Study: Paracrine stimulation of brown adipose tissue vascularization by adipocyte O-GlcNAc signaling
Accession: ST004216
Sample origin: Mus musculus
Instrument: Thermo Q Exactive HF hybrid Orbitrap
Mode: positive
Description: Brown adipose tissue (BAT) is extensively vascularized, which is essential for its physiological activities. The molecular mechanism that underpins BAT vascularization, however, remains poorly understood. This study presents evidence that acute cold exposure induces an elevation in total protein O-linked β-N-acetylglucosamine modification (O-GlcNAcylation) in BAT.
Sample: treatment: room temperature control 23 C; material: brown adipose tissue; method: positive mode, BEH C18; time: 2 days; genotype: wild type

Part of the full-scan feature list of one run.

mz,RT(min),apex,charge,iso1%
123.0555,1.77,9.9e5,-,-
143.9592,1.83,1.0e6,-,-
209.9645,1.83,5.1e5,-,-
232.9803,1.84,1.0e6,1,5
194.9410,1.84,9.5e5,-,-
284.0990,1.84,4.9e5,1,11
208.9566,1.84,4.9e5,-,-
219.0011,1.84,3.6e5,-,-
294.1547,1.85,2.9e6,-,-
182.9854,1.85,1.3e6,1,3
223.9801,1.85,1.2e6,1,4
107.0525,1.85,1.1e6,-,-
291.0701,1.85,4.0e5,1,10
116.0528,1.85,3.6e5,-,-
138.0431,1.86,4.2e5,-,-
89.0419,1.86,3.7e5,-,-
537.1701,1.86,3.0e5,1,18
163.9768,1.87,2.2e6,-,-
143.9592,1.88,1.1e6,-,-
186.9813,1.88,4.9e5,-,-
184.9858,1.89,1.1e6,-,-
276.1442,1.89,5.6e5,-,-
295.1580,1.89,4.1e5,-,-
84.9598,1.91,1.4e6,-,-
149.9612,1.92,1.5e6,-,-
264.1442,1.92,3.1e5,1,16
173.9806,1.95,5.5e5,-,-
98.9843,1.97,2.4e6,-,-
190.9878,1.98,1.0e6,-,-
297.1735,1.99,5.4e5,1,13
128.9510,2.00,3.0e6,-,-
163.9768,2.01,2.7e6,-,-
149.9612,2.01,1.8e6,-,-
113.9639,2.02,2.1e6,-,-
161.9698,2.02,6.3e5,-,-
128.9509,2.03,3.1e6,1,2
118.0864,2.03,2.7e6,-,-
158.9616,2.03,1.1e6,-,-
170.9819,2.03,7.2e5,-,-
177.9561,2.03,3.4e5,-,-
